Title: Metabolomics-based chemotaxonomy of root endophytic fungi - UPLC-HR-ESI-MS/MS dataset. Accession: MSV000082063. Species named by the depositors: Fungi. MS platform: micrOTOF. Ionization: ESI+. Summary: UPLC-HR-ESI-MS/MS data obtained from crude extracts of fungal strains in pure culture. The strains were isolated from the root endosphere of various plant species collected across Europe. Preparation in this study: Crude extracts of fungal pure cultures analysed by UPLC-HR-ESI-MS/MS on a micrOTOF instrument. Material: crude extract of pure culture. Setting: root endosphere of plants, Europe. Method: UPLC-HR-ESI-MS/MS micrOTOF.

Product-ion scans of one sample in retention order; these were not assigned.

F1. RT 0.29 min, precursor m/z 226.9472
97.9641 = 641 / 97.9704 = 872 / 97.9767 = 487 / 105.0657 = 590 / 105.0722 = 744 /
105.0787 = 410 / 144.0799 = 641 / 144.0876 = 1000 / 144.0952 = 667 / 144.1028 = 282 /
155.9002 = 308

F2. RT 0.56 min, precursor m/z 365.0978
110.0714 = 540 / 112.8876 = 421 / 112.8944 = 526 / 118.0811 = 408 / 138.0459 = 421 /
144.0494 = 434 / 144.0570 = 619 / 144.0647 = 447 / 176.8443 = 421 / 203.0528 = 934 /
203.0619 = 1000 / 203.0709 = 513 / 229.0006 = 540 / 229.0102 = 710 / 277.0327 = 447 /
277.0433 = 487 / 334.2863 = 421 / 365.0982 = 579

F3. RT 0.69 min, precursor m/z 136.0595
125.1116 = 1000

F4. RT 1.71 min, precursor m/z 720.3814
131.0844 = 630 / 178.1049 = 293 / 194.0948 = 250 / 226.0118 = 283 / 231.1101 = 370 /
276.1349 = 261 / 279.1190 = 217 / 316.1234 = 337 / 333.1492 = 272 / 380.1648 = 359 /
411.6627 = 1000 / 411.6884 = 783 / 411.7658 = 663 / 426.9822 = 304 / 453.1728 = 207 /
612.0964 = 511 / 649.8533 = 826 / 649.9828 = 565

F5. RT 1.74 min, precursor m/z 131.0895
125.1116 = 1000

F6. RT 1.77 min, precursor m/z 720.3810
131.0699 = 272 / 131.0917 = 359 / 150.0485 = 228 / 273.0199 = 163 / 275.0595 = 348 /
411.6627 = 870 / 411.6884 = 1000 / 411.7658 = 609 / 417.0796 = 207 / 429.1635 = 293 /
451.1066 = 217 / 460.2169 = 239 / 523.9912 = 174 / 590.2345 = 207 / 649.8533 = 913 /
649.9504 = 391 / 649.9828 = 435

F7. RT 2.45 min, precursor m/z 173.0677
97.9829 = 895 / 97.9892 = 974 / 100.0875 = 631 / 100.0939 = 658 / 110.0314 = 684 /
114.0784 = 658 / 114.0851 = 710 / 114.0919 = 790 / 114.0987 = 869 / 114.1055 = 816 /
120.0352 = 790 / 120.0422 = 790 / 128.0482 = 710 / 128.1057 = 763 / 128.1129 = 737 /
130.0177 = 763 / 130.0249 = 1000 / 130.0684 = 658

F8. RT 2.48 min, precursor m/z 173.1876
103.0315 = 654 / 103.0509 = 365 / 120.0422 = 596 / 128.0482 = 885 / 130.0684 = 1000 /
132.0387 = 519 / 133.0770 = 423 / 155.0766 = 346 / 159.0878 = 539

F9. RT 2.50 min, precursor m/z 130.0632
104.5196 = 1000 / 104.5261 = 1000

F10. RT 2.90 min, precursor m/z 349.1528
98.9913 = 464 / 105.0331 = 589 / 120.0770 = 1000 / 123.0741 = 661 / 128.1057 = 536 /
145.1032 = 536 / 147.1145 = 500 / 153.0585 = 804 / 154.0265 = 643 / 162.1383 = 464 /
184.1132 = 571 / 185.0623 = 518 / 189.1104 = 447 / 206.1232 = 571 / 219.2648 = 536 /
239.1048 = 554

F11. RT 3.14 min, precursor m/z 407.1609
122.1037 = 283 / 122.1107 = 260 / 125.0547 = 260 / 129.0996 = 323 / 129.1068 = 339 /
139.0326 = 252 / 160.0907 = 283 / 183.1063 = 260 / 195.0871 = 315 / 203.0437 = 291 /
203.0528 = 260 / 248.1150 = 362 / 248.1250 = 866 / 248.1350 = 1000 / 248.1450 = 677 /
279.9791 = 276 / 279.9898 = 370 / 407.1649 = 890

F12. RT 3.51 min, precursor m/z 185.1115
102.1374 = 1000 / 103.1283 = 645 / 105.0136 = 839 / 115.0504 = 807 / 122.0616 = 807 /
147.0606 = 903 / 173.0640 = 516 / 174.1184 = 774
